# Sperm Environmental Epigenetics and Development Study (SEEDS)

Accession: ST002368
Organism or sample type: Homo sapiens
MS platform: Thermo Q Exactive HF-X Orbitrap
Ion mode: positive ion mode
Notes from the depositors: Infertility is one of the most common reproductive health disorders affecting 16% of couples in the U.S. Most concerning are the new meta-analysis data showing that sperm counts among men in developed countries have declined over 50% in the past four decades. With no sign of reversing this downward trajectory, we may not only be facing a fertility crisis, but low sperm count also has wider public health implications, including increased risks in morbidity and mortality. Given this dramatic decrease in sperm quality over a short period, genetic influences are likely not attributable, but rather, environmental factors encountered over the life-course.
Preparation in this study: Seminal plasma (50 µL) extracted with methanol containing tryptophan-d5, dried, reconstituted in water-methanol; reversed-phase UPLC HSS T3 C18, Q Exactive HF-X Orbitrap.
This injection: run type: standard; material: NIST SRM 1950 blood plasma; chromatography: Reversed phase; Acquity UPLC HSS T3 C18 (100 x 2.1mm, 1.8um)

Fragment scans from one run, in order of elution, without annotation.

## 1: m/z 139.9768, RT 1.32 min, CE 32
74.0965 [100]
96.0783 [17]
112.0387 [3]
114.0892 [17]
116.9665 [3]
129.9860 [4]
130.9815 [7]

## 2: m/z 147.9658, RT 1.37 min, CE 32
53.9396 [26]
84.9597 [62]
102.0910 [38]
103.9397 [100]
111.0236 [38]
121.0286 [38]
121.9504 [36]
125.0014 [26]
130.0297 [56]

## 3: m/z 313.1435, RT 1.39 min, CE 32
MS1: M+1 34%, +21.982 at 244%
91.0543 [47]
149.0226 [21]
155.9738 [48]
173.9851 [8]
201.9806 [9]
220.9997 [23]
239.0116 [100]
267.0066 [44]
281.0490 [10]
283.0306 [8]
285.0171 [63]
297.0486 [6]
299.0623 [66]

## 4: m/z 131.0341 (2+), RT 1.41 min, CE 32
54.9473 [3]
55.9346 [3]
70.9419 [2]
72.9576 [2]
84.0446 [29]
84.9598 [37]
85.0482 [100]
86.0966 [2]
88.0757 [2]
88.9520 [2]
102.9687 [6]
105.9351 [2]
112.9708 [2]
116.9476 [3]

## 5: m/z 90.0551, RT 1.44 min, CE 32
57.0581 [1]
70.0654 [4]
71.9294 [9]
71.9521 [4]
72.0809 [100]
72.9373 [57]
90.0551 [2]

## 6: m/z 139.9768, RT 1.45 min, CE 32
53.0000 [3]
74.0965 [100]
96.0786 [25]
114.0889 [16]
130.9808 [3]

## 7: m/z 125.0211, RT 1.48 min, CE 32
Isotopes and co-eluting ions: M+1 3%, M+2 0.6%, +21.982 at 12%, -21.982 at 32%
72.9378 [27]
89.9402 [32]
92.9006 [70]
93.0125 [28]
97.0281 [60]
97.0405 [45]
108.0443 [60]
111.0228 [100]
116.9190 [30]
125.0213 [51]

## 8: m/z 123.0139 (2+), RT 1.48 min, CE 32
53.0391 [6]
60.9385 [7]
67.0547 [8]
79.0545 [13]
81.0699 [45]
90.9034 [30]
93.9359 [8]
95.0493 [100]
95.0859 [9]
96.0444 [5]
99.0034 [17]
105.9355 [6]
111.0241 [5]
113.0189 [21]

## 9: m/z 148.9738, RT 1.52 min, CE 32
55.9345 [14]
65.0387 [10]
78.9968 [15]
84.9598 [65]
93.0125 [11]
97.0073 [11]
105.9348 [50]
106.9919 [32]
111.0234 [65]
121.0079 [14]
121.0277 [100]
123.9454 [19]
125.0028 [39]
139.0177 [10]

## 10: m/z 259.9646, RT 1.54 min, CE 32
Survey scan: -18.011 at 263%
84.0807 [80]
183.9127 [100]
213.9222 [34]
217.8904 [30]
227.9371 [62]

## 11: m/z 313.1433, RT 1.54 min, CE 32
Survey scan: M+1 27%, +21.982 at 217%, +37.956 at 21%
91.0543 [64]
149.0228 [37]
281.0524 [16]
283.0307 [13]
297.0430 [8]
299.0618 [100]

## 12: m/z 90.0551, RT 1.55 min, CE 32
70.0654 [4]
71.9296 [9]
71.9521 [3]
72.0447 [2]
72.0809 [100]
72.9372 [61]
90.0551 [3]

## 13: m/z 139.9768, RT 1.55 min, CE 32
74.0964 [100]
96.0784 [24]
114.0895 [18]
116.9660 [3]
129.9842 [3]
130.9821 [7]

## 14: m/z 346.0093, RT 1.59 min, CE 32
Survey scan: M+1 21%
112.0992 [95]
125.0434 [25]
302.0201 [100]

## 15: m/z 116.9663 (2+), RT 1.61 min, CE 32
54.9474 [7]
59.0729 [3]
70.9417 [5]
71.9515 [2]
72.0441 [3]
72.0807 [6]
72.9371 [3]
72.9574 [6]
80.9450 [3]
84.9597 [100]
88.9522 [5]
100.1122 [14]
102.9695 [4]
116.9661 [5]

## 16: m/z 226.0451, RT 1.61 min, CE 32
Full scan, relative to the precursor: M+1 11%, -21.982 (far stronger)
136.9031 [1]
181.9164 [3]
199.9267 [1]
208.0325 [2]
210.0234 [1]
212.0089 [1]
226.0439 [100]

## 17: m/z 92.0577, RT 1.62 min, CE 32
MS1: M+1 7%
55.9348 [2]
65.0386 [3]
66.0419 [5]
73.9293 [5]
73.9378 [7]
74.9373 [2]
92.0577 [100]

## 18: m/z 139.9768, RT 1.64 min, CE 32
74.0965 [100]
96.0785 [33]
114.0892 [20]
129.9860 [3]
130.9811 [5]

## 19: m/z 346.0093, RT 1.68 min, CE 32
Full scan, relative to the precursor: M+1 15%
55.4446 [24]
59.1039 [22]
102.4363 [37]
112.0991 [100]
148.3782 [23]
154.7766 [24]
261.2811 [27]
302.0195 [89]

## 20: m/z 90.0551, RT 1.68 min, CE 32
70.0652 [5]
71.9294 [9]
71.9520 [3]
72.0809 [100]
72.9372 [58]
90.0551 [2]

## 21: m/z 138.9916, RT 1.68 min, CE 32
68.9974 [74]
69.0703 [42]
74.0965 [60]
83.0493 [85]
91.9400 [66]
92.9483 [59]
93.0701 [59]
95.0490 [96]
95.0856 [90]
97.0652 [37]
111.0072 [72]
111.0436 [35]
121.0287 [100]
121.1015 [70]

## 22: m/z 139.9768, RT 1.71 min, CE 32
74.0965 [100]
94.0645 [4]
96.0782 [28]
112.0394 [3]
114.0892 [17]
130.9817 [5]

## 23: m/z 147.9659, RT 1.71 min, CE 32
53.9393 [29]
84.9593 [55]
102.0908 [31]
103.9393 [100]
111.0230 [33]
120.0573 [18]
121.0287 [26]
121.9499 [37]
130.0276 [40]

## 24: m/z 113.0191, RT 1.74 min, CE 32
70.0289 [100]
95.0239 [10]
96.0081 [74]

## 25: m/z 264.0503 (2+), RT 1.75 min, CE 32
54.4848 [43]
58.0051 [39]
208.8801 [53]
245.8957 [100]
283.0362 [40]

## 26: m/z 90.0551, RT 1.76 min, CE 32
55.9343 [1]
70.0654 [4]
71.9295 [10]
71.9521 [3]
72.0444 [1]
72.0809 [100]
72.9372 [58]
90.0550 [3]

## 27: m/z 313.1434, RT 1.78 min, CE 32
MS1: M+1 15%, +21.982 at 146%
91.0541 [65]
144.1001 [6]
149.0238 [34]
267.0032 [6]
281.0523 [24]
283.0324 [9]
299.0621 [100]
302.8304 [7]

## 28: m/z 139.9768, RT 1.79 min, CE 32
56.9462 [4]
74.0966 [100]
96.0784 [23]
99.0592 [4]
114.0890 [16]
116.9653 [4]
130.9819 [10]

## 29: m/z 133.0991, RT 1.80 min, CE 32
56.9427 [10]
69.0698 [3]
70.0733 [6]
72.9378 [3]
74.9527 [7]
86.0964 [24]
86.9526 [7]
87.1002 [100]
88.9307 [1]
88.9684 [8]
100.9322 [5]
102.9474 [2]
104.9633 [7]
118.9428 [5]

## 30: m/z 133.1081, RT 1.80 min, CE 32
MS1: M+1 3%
56.9424 [10]
69.0702 [3]
70.0732 [8]
72.9369 [4]
74.9529 [6]
86.0964 [29]
86.9529 [6]
87.1001 [100]
88.9688 [7]
100.9321 [4]
102.9479 [2]
104.9638 [7]
118.9426 [5]
133.1064 [3]
